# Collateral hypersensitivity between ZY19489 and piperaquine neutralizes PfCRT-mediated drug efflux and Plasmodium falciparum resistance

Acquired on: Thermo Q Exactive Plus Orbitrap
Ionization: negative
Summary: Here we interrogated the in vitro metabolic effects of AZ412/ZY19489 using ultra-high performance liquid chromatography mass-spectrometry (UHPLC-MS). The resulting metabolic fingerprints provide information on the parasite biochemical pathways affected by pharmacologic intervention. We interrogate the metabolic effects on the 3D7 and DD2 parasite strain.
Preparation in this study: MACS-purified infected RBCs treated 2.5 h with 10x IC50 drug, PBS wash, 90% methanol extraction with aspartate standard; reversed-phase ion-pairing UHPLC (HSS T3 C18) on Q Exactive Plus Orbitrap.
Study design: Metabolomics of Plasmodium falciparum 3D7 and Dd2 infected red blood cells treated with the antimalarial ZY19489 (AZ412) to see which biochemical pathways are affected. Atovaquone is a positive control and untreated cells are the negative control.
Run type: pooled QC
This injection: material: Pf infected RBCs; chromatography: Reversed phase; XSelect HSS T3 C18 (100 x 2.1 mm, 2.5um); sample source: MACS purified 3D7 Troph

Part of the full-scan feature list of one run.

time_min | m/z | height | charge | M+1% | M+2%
19.31 | 391.979 | 2.5e5 | - | - | -
19.31 | 352.191 | 2.3e5 | - | - | -
19.31 | 333.196 | 1.3e5 | - | - | -
19.31 | 435.986 | 8.8e4 | - | - | -
19.31 | 446.015 | 7.7e4 | - | - | -
19.31 | 253.145 | 7.7e4 | - | - | -
19.31 | 354.188 | 7.6e4 | - | - | -
19.31 | 303.230 | 7.5e4 | - | - | -
19.31 | 522.356 | 6.7e4 | - | - | -
19.31 | 324.196 | 6.0e4 | - | - | -
19.32 | 331.180 | 6.7e5 | 1 | 19 | 31
19.32 | 357.241 | 5.6e5 | 1 | 20 | -
19.32 | 407.256 | 3.7e5 | 1 | 23 | -
19.32 | 345.240 | 3.1e5 | 1 | 18 | -
19.32 | 279.209 | 3.0e5 | 1 | 20 | -
19.32 | 288.219 | 2.1e5 | - | - | -
19.32 | 375.251 | 1.3e5 | - | - | -
19.32 | 390.213 | 1.0e5 | - | - | -
19.32 | 481.366 | 7.9e4 | - | - | -
19.32 | 563.408 | 7.1e4 | - | - | -
19.33 | 286.203 | 5.4e5 | 1 | 17 | -
19.33 | 311.976 | 1.9e5 | - | - | -
19.33 | 285.219 | 1.7e5 | - | - | -
19.33 | 329.154 | 1.1e5 | - | - | -
19.33 | 596.429 | 1.0e5 | - | - | -
19.33 | 526.387 | 8.9e4 | - | - | -
19.33 | 390.249 | 8.3e4 | - | - | -
19.33 | 280.229 | 6.3e4 | - | - | -
19.33 | 355.225 | 5.2e5 | 1 | 19 | -
19.33 | 318.229 | 2.3e5 | - | - | -
19.33 | 372.240 | 1.9e5 | - | - | -
19.33 | 413.340 | 1.7e5 | - | - | -
19.33 | 351.230 | 1.1e5 | - | - | -
19.33 | 378.191 | 1.0e5 | - | - | -
19.33 | 399.202 | 9.7e4 | - | - | -
19.33 | 592.398 | 9.0e4 | - | - | -
19.33 | 579.403 | 8.7e4 | - | - | -
19.33 | 501.240 | 7.5e4 | - | - | -
19.33 | 392.176 | 6.4e4 | - | - | -
19.33 | 577.388 | 6.1e4 | - | - | -
19.34 | 402.212 | 6.2e5 | 1 | 17 | -
19.34 | 401.216 | 3.2e5 | - | - | -
19.34 | 439.355 | 2.7e5 | 1 | 23 | -
19.34 | 251.177 | 1.6e5 | - | - | -
19.34 | 315.194 | 1.4e5 | - | - | -
19.34 | 358.205 | 8.8e4 | - | - | -
19.34 | 593.383 | 6.2e4 | - | - | -
19.34 | 345.277 | 6.2e4 | - | - | -
19.34 | 595.398 | 5.9e4 | - | - | -
19.35 | 366.230 | 3.3e5 | 1 | 21 | -
19.35 | 309.172 | 2.6e5 | 1 | 18 | -
19.35 | 345.196 | 1.7e5 | - | - | -
19.35 | 381.241 | 1.4e5 | - | - | -
19.35 | 331.233 | 1.1e5 | - | - | -
19.35 | 346.203 | 8.7e4 | - | - | -
19.35 | 455.387 | 7.8e4 | - | - | -
19.35 | 349.214 | 6.0e4 | - | - | -
19.35 | 318.193 | 5.9e4 | - | - | -
19.36 | 359.292 | 4.3e5 | 1 | 20 | -
19.36 | 362.217 | 2.2e5 | - | - | -
19.36 | 372.221 | 1.8e5 | - | - | -
19.36 | 361.221 | 9.4e4 | - | - | -
19.36 | 406.192 | 9.4e4 | - | - | -
19.36 | 415.232 | 8.1e4 | - | - | -
19.36 | 306.185 | 5.9e4 | - | - | -
19.37 | 299.271 | 9.6e4 | - | - | -
19.37 | 258.208 | 8.7e4 | - | - | -
19.37 | 375.243 | 8.5e4 | - | - | -
19.37 | 645.462 | 8.2e4 | - | - | -
19.37 | 622.518 | 7.7e4 | - | - | -
19.38 | 309.219 | 6.2e5 | 1 | 18 | -
19.38 | 349.227 | 2.4e5 | - | - | -
19.39 | 423.324 | 2.9e5 | - | - | -
19.39 | 373.313 | 2.8e5 | 1 | 17 | 88
19.39 | 313.251 | 2.1e5 | - | - | -
19.39 | 408.280 | 2.0e5 | - | - | -
19.39 | 346.224 | 1.6e5 | - | - | -
19.39 | 394.295 | 1.6e5 | - | - | -
19.39 | 417.320 | 1.3e5 | - | - | -
19.39 | 371.329 | 9.0e4 | - | - | -
19.39 | 351.224 | 8.2e4 | - | - | -
19.39 | 278.213 | 7.7e4 | - | - | -
19.39 | 313.166 | 6.2e4 | - | - | -
19.39 | 279.161 | 5.9e4 | - | - | -
19.40 | 459.271 | 4.1e5 | 1 | 18 | -
19.40 | 418.317 | 2.6e5 | 1 | 25 | -
19.40 | 702.520 | 2.0e5 | 1 | 47 | -
19.40 | 458.274 | 1.9e5 | - | - | -
19.40 | 575.419 | 1.5e5 | - | - | -
19.40 | 697.541 | 1.5e5 | 1 | 39 | -
19.40 | 411.263 | 1.4e5 | - | - | -
19.40 | 480.218 | 9.0e4 | - | - | -
19.40 | 661.566 | 8.6e4 | - | - | -
19.40 | 659.477 | 8.3e4 | - | - | -
19.40 | 524.231 | 7.5e4 | - | - | -
19.40 | 366.249 | 6.1e4 | - | - | -
19.40 | 435.250 | 6.0e4 | - | - | -
19.41 | 268.229 | 1.6e5 | - | - | -
19.41 | 510.392 | 6.7e4 | - | - | -
19.41 | 467.230 | 6.3e4 | - | - | -
19.42 | 636.461 | 1.2e5 | - | - | -
19.42 | 401.267 | 1.2e5 | - | - | -
19.42 | 724.409 | 9.9e4 | - | - | -
19.42 | 357.313 | 8.1e4 | - | - | -
19.42 | 337.287 | 6.8e4 | - | - | -
19.42 | 357.248 | 6.5e4 | - | - | -
19.42 | 762.473 | 6.2e4 | - | - | -
19.43 | 640.351 | 2.1e5 | 1 | 40 | -
19.43 | 448.327 | 1.8e5 | - | - | -
19.43 | 344.259 | 7.5e4 | - | - | -
19.43 | 767.451 | 7.5e4 | - | - | -
19.43 | 517.226 | 7.0e4 | - | - | -
19.43 | 414.299 | 6.9e4 | - | - | -
19.43 | 623.441 | 6.5e4 | - | - | -
19.43 | 330.249 | 6.5e4 | - | - | -
19.44 | 449.175 | 4.7e5 | 1 | 29 | 33
19.44 | 726.497 | 3.4e5 | 1 | 49 | -
19.44 | 283.240 | 2.4e5 | - | - | -
19.44 | 509.361 | 2.0e5 | 1 | 33 | -
19.44 | 596.539 | 1.5e5 | 1 | 40 | -
19.44 | 690.367 | 1.4e5 | - | - | -
19.44 | 501.251 | 1.3e5 | - | - | -
19.44 | 290.177 | 1.2e5 | - | - | -
19.44 | 582.487 | 1.0e5 | - | - | -
19.44 | 555.298 | 8.7e4 | - | - | -
19.44 | 346.239 | 8.3e4 | - | - | -
19.44 | 447.331 | 8.0e4 | - | - | -
19.44 | 324.183 | 6.9e4 | - | - | -
19.44 | 559.377 | 6.3e4 | - | - | -
19.44 | 369.248 | 5.9e4 | - | - | -
19.45 | 329.209 | 3.0e5 | - | - | -
19.45 | 368.293 | 2.7e5 | 1 | 21 | -
19.45 | 401.339 | 2.4e5 | - | - | -
19.45 | 263.214 | 1.5e5 | - | - | -
19.45 | 322.276 | 1.4e5 | - | - | -
19.45 | 347.212 | 1.3e5 | - | - | -
19.45 | 479.387 | 1.2e5 | - | - | -
19.45 | 496.340 | 1.1e5 | - | - | -
19.45 | 400.291 | 9.4e4 | - | - | -
19.45 | 426.250 | 9.1e4 | - | - | -
19.45 | 348.196 | 9.1e4 | - | - | -
19.45 | 668.383 | 8.8e4 | - | - | -
19.45 | 277.145 | 8.2e4 | - | - | -
19.45 | 406.225 | 7.8e4 | - | - | -
19.45 | 424.327 | 7.4e4 | - | - | -
19.45 | 404.270 | 7.4e4 | - | - | -
19.45 | 633.331 | 7.3e4 | - | - | -
19.45 | 393.241 | 6.6e4 | - | - | -
19.45 | 484.377 | 6.5e4 | - | - | -
19.45 | 332.224 | 6.4e4 | - | - | -
19.45 | 537.392 | 6.3e4 | - | - | -
19.45 | 452.387 | 6.2e4 | - | - | -
19.46 | 316.250 | 5.9e5 | 1 | 18 | -
19.46 | 297.219 | 5.8e5 | 1 | 17 | -
19.46 | 292.206 | 1.1e5 | - | - | -
19.46 | 256.229 | 1.1e5 | - | - | -
19.46 | 362.256 | 1.1e5 | - | - | -
19.46 | 293.224 | 9.1e4 | - | - | -
19.46 | 579.512 | 8.0e4 | - | - | -
19.46 | 390.230 | 7.5e4 | - | - | -
19.46 | 339.266 | 7.0e4 | - | - | -
19.46 | 485.234 | 6.9e4 | - | - | -
19.46 | 484.450 | 6.3e4 | - | - | -
19.47 | 303.230 | 4.6e5 | 1 | 15 | -
19.47 | 333.219 | 2.1e5 | - | - | -
19.47 | 441.298 | 6.3e4 | - | - | -
19.48 | 293.188 | 3.0e5 | 1 | 16 | -
19.48 | 415.283 | 1.5e5 | - | - | -
19.48 | 416.278 | 7.4e4 | - | - | -
19.48 | 387.251 | 6.8e4 | - | - | -
19.49 | 302.190 | 3.6e5 | 1 | 25 | 31
19.49 | 395.329 | 2.6e5 | 1 | 26 | -
19.49 | 302.235 | 1.9e5 | - | - | -
19.49 | 317.224 | 1.7e5 | - | - | -
19.49 | 382.225 | 1.4e5 | - | - | -
19.49 | 420.223 | 1.1e5 | - | - | -
19.49 | 391.238 | 1.0e5 | - | - | -
19.49 | 403.190 | 1.0e5 | - | - | -
19.49 | 493.366 | 9.3e4 | - | - | -
19.49 | 379.225 | 9.3e4 | - | - | -
19.49 | 276.197 | 9.1e4 | - | - | -
19.49 | 409.308 | 7.1e4 | - | - | -
19.49 | 386.212 | 6.4e4 | - | - | -
19.49 | 465.298 | 6.0e4 | - | - | -
19.49 | 267.209 | 5.9e4 | - | - | -
19.50 | 449.151 | 6.2e5 | 1 | 21 | -
19.50 | 363.230 | 2.4e5 | - | - | -
19.50 | 364.214 | 2.3e5 | 1 | 23 | -
19.50 | 322.203 | 2.2e5 | - | - | -
19.50 | 308.188 | 2.1e5 | - | - | -
19.50 | 320.209 | 1.5e5 | - | - | -
19.50 | 484.413 | 1.4e5 | - | - | -
19.50 | 753.258 | 1.1e5 | - | - | -
19.50 | 330.208 | 7.3e4 | - | - | -
19.50 | 375.251 | 6.6e4 | - | - | -
19.50 | 279.172 | 6.6e4 | - | - | -
19.50 | 466.330 | 6.5e4 | - | - | -
19.50 | 351.207 | 6.2e4 | - | - | -
19.51 | 288.219 | 3.7e5 | 1 | 19 | -
19.51 | 480.345 | 3.6e5 | 1 | 30 | -
19.51 | 301.206 | 3.1e5 | - | - | -
19.51 | 306.208 | 2.2e5 | - | - | -
19.51 | 350.282 | 1.4e5 | - | - | -
19.51 | 268.156 | 1.2e5 | - | - | -
19.51 | 324.196 | 1.2e5 | - | - | -
19.51 | 348.202 | 1.0e5 | - | - | -
19.51 | 369.313 | 8.6e4 | - | - | -
19.51 | 483.381 | 8.3e4 | - | - | -
19.51 | 509.397 | 7.7e4 | - | - | -
19.51 | 340.250 | 6.0e4 | - | - | -
19.52 | 281.224 | 5.9e5 | 1 | 20 | -
19.52 | 322.186 | 4.2e5 | - | - | -
19.52 | 250.145 | 3.2e5 | - | - | -
19.52 | 321.190 | 1.8e5 | - | - | -
19.52 | 317.201 | 1.6e5 | - | - | -
19.52 | 356.201 | 1.5e5 | - | - | -
19.52 | 336.196 | 1.4e5 | - | - | -
19.52 | 303.203 | 1.1e5 | - | - | -
19.52 | 526.496 | 9.7e4 | - | - | -
19.52 | 349.214 | 9.1e4 | - | - | -
19.52 | 381.313 | 8.4e4 | - | - | -
19.52 | 309.172 | 8.3e4 | - | - | -
19.52 | 328.178 | 6.7e4 | - | - | -
19.52 | 508.413 | 6.3e4 | - | - | -
19.52 | 319.198 | 5.9e4 | - | - | -
19.53 | 294.219 | 1.6e5 | - | - | -
19.53 | 406.244 | 1.2e5 | - | - | -
19.53 | 740.513 | 1.1e5 | 1 | 49 | -
19.53 | 482.397 | 1.1e5 | - | - | -
19.53 | 650.548 | 9.5e4 | - | - | -
19.53 | 610.555 | 7.8e4 | - | - | -
19.54 | 408.311 | 3.5e5 | 1 | 31 | -
19.54 | 592.544 | 2.7e5 | 1 | 47 | -
19.54 | 431.336 | 2.0e5 | - | - | -
19.54 | 593.528 | 1.4e5 | - | - | -
19.54 | 545.284 | 1.3e5 | - | - | -
19.54 | 608.539 | 1.3e5 | - | - | -
19.54 | 607.507 | 8.9e4 | - | - | -
19.54 | 476.184 | 8.8e4 | - | - | -
19.55 | 415.319 | 6.2e5 | 1 | 27 | -
19.55 | 362.285 | 3.1e5 | - | - | -
19.55 | 647.539 | 2.4e5 | 1 | 40 | -
19.55 | 500.281 | 2.4e5 | - | - | -
19.55 | 609.523 | 1.8e5 | 1 | 35 | -
19.55 | 633.498 | 1.4e5 | - | - | -
19.55 | 716.535 | 1.2e5 | - | - | -
19.55 | 611.539 | 1.2e5 | - | - | -
19.55 | 675.604 | 1.1e5 | - | - | -
19.55 | 555.476 | 8.2e4 | - | - | -
19.55 | 680.597 | 8.0e4 | - | - | -
19.55 | 372.313 | 7.4e4 | - | - | -
19.55 | 656.487 | 6.5e4 | - | - | -
19.55 | 524.253 | 6.3e4 | - | - | -
19.55 | 682.467 | 5.9e4 | - | - | -
19.55 | 650.477 | 4.3e5 | 1 | 37 | -
19.55 | 403.238 | 4.0e5 | 1 | 21 | 32
19.55 | 432.332 | 3.9e5 | 1 | 21 | -
19.55 | 449.265 | 3.5e5 | 1 | 25 | -
19.55 | 467.187 | 3.1e5 | 1 | 21 | -
19.55 | 501.278 | 2.6e5 | 1 | 22 | -
19.55 | 386.328 | 2.4e5 | - | - | -
19.55 | 576.403 | 2.3e5 | 1 | 31 | -
19.55 | 666.472 | 2.1e5 | 1 | 32 | -
19.55 | 668.487 | 2.0e5 | 1 | 41 | -
19.55 | 723.567 | 1.8e5 | 1 | 44 | -
19.55 | 402.340 | 1.7e5 | - | - | -
19.55 | 543.475 | 1.5e5 | - | - | -
19.55 | 625.518 | 1.5e5 | - | - | -
19.55 | 544.288 | 1.5e5 | - | - | -
19.55 | 721.551 | 1.3e5 | - | - | -
19.55 | 694.576 | 1.3e5 | - | - | -
19.55 | 663.472 | 1.2e5 | - | - | -
19.55 | 554.491 | 1.0e5 | - | - | -
19.55 | 594.414 | 9.7e4 | - | - | -
19.55 | 487.301 | 9.7e4 | - | - | -
19.55 | 366.257 | 9.2e4 | - | - | -
19.55 | 333.202 | 8.9e4 | - | - | -
19.55 | 364.282 | 8.9e4 | - | - | -
19.55 | 637.455 | 8.9e4 | - | - | -
19.55 | 648.461 | 8.9e4 | - | - | -
19.55 | 649.555 | 8.3e4 | - | - | -
19.55 | 499.285 | 8.2e4 | - | - | -
19.55 | 485.433 | 8.0e4 | - | - | -
19.55 | 489.214 | 7.6e4 | - | - | -
19.55 | 709.514 | 7.5e4 | - | - | -
19.55 | 627.534 | 7.2e4 | - | - | -
19.55 | 426.299 | 7.1e4 | - | - | -
19.55 | 543.292 | 6.4e4 | - | - | -
19.56 | 667.503 | 3.9e5 | 1 | 42 | -
19.56 | 471.293 | 3.5e5 | - | - | -
19.56 | 543.225 | 2.5e5 | 1 | 24 | -
19.56 | 463.250 | 2.3e5 | - | - | -
19.56 | 757.512 | 2.2e5 | - | - | -
19.56 | 430.257 | 2.0e5 | - | - | -
19.56 | 688.492 | 1.9e5 | - | - | -
19.56 | 716.558 | 1.6e5 | 1 | 44 | -
19.56 | 634.482 | 1.5e5 | - | - | -
19.56 | 690.509 | 1.3e5 | - | - | -
19.56 | 470.397 | 1.3e5 | - | - | -
19.56 | 565.208 | 1.1e5 | - | - | -
19.56 | 681.519 | 1.1e5 | - | - | -
19.56 | 333.232 | 1.0e5 | - | - | -
19.56 | 507.256 | 9.8e4 | - | - | -
19.56 | 553.460 | 8.9e4 | - | - | -
19.56 | 719.535 | 8.7e4 | - | - | -
19.56 | 596.429 | 7.1e4 | - | - | -
19.56 | 664.456 | 7.1e4 | - | - | -
19.56 | 331.261 | 6.6e4 | - | - | -
19.57 | 662.586 | 6.0e5 | 1 | 41 | 11
19.57 | 730.503 | 5.6e5 | 1 | 48 | -
19.57 | 357.277 | 5.2e5 | 1 | 19 | -
19.57 | 716.488 | 3.8e5 | 1 | 42 | -
19.57 | 398.211 | 2.5e5 | - | - | -
19.57 | 344.224 | 2.3e5 | 1 | 22 | -
19.57 | 652.493 | 1.8e5 | 1 | 40 | -
19.57 | 441.407 | 1.6e5 | - | - | -
19.57 | 429.279 | 1.3e5 | - | - | -
19.57 | 336.292 | 1.2e5 | - | - | -
19.57 | 665.524 | 1.2e5 | - | - | -
19.57 | 583.507 | 1.2e5 | - | - | -
19.57 | 718.504 | 6.3e4 | - | - | -
19.57 | 707.498 | 6.3e4 | - | - | -
19.57 | 253.164 | 5.8e4 | - | - | -
19.58 | 295.240 | 4.6e5 | 1 | 18 | -
19.58 | 568.435 | 1.4e5 | - | - | -
19.58 | 624.461 | 1.3e5 | - | - | -
19.58 | 527.480 | 8.2e4 | - | - | -
19.58 | 349.191 | 6.6e4 | - | - | -
19.59 | 703.540 | 3.7e5 | 1 | 41 | -
19.59 | 260.187 | 2.9e5 | - | - | -
19.59 | 384.196 | 2.4e5 | 1 | 24 | 29
19.59 | 461.183 | 1.8e5 | - | - | -
19.59 | 691.502 | 8.4e4 | - | - | -
19.59 | 352.262 | 8.2e4 | - | - | -
19.59 | 425.220 | 7.4e4 | - | - | -
19.59 | 782.712 | 6.9e4 | - | - | -
19.60 | 263.130 | 4.0e5 | 1 | 16 | -
19.60 | 358.225 | 3.1e5 | 1 | 20 | -
19.60 | 338.235 | 3.0e5 | 1 | 26 | -
19.60 | 410.340 | 1.0e5 | - | - | -
19.60 | 411.251 | 9.6e4 | - | - | -
19.60 | 361.222 | 8.0e4 | - | - | -
19.60 | 301.214 | 7.0e4 | - | - | -
19.60 | 399.215 | 6.5e4 | - | - | -
19.60 | 552.439 | 6.4e4 | - | - | -
19.60 | 341.318 | 6.3e4 | - | - | -
19.61 | 263.214 | 5.1e5 | 1 | 15 | -
19.61 | 636.461 | 3.3e5 | 1 | 33 | -
19.61 | 595.507 | 1.8e5 | - | - | -
19.61 | 362.218 | 1.8e5 | - | - | -
19.61 | 270.199 | 1.5e5 | - | - | -
19.61 | 815.404 | 8.4e4 | - | - | -
19.61 | 658.444 | 8.3e4 | - | - | -
19.61 | 400.208 | 8.2e4 | - | - | -
19.61 | 485.361 | 6.5e4 | - | - | -
19.61 | 345.277 | 6.5e4 | - | - | -
19.62 | 453.371 | 4.7e5 | 1 | 27 | -
19.62 | 604.471 | 4.3e5 | 1 | 33 | -
19.62 | 348.219 | 2.9e5 | 1 | 24 | -
19.62 | 636.534 | 1.7e5 | 1 | 32 | -
19.62 | 495.345 | 1.4e5 | - | - | -
19.62 | 304.193 | 8.4e4 | - | - | -
19.62 | 623.100 | 8.3e4 | - | - | -
19.62 | 562.424 | 7.8e4 | - | - | -
19.62 | 535.413 | 7.8e4 | - | - | -
19.62 | 631.435 | 7.4e4 | - | - | -
19.62 | 328.240 | 6.9e4 | - | - | -
19.62 | 426.324 | 6.8e4 | - | - | -
19.62 | 783.213 | 6.7e4 | - | - | -
19.63 | 323.235 | 3.5e5 | 1 | 19 | -
19.63 | 359.212 | 2.0e5 | - | - | -
19.63 | 304.169 | 1.7e5 | - | - | -
19.63 | 355.298 | 1.7e5 | - | - | -
19.63 | 301.250 | 1.6e5 | - | - | -
19.63 | 367.305 | 1.3e5 | - | - | -
19.63 | 566.419 | 1.0e5 | - | - | -
19.63 | 559.375 | 9.6e4 | - | - | -
19.63 | 525.392 | 8.7e4 | - | - | -
19.63 | 617.419 | 7.6e4 | - | - | -
19.63 | 564.403 | 7.5e4 | - | - | -
19.63 | 392.318 | 7.2e4 | - | - | -
19.63 | 638.478 | 6.1e4 | - | - | -
19.64 | 537.392 | 5.9e5 | 1 | 28 | -
19.64 | 373.221 | 5.5e5 | 1 | 16 | 35
19.64 | 280.180 | 3.9e5 | 1 | 18 | -
19.64 | 350.196 | 3.2e5 | - | - | -
19.64 | 536.372 | 2.5e5 | 1 | 31 | -
19.64 | 265.193 | 1.9e5 | - | - | -
19.64 | 364.181 | 1.6e5 | - | - | -
19.64 | 608.430 | 1.4e5 | - | - | -
19.64 | 592.434 | 1.1e5 | - | - | -
19.64 | 393.350 | 1.0e5 | - | - | -
19.64 | 400.291 | 9.1e4 | - | - | -
19.64 | 567.403 | 8.8e4 | - | - | -
19.64 | 360.220 | 8.6e4 | - | - | -
19.64 | 330.210 | 8.2e4 | - | - | -
19.64 | 591.440 | 7.5e4 | - | - | -
19.64 | 367.225 | 7.2e4 | - | - | -
19.64 | 398.267 | 7.0e4 | - | - | -
19.64 | 624.498 | 6.8e4 | - | - | -
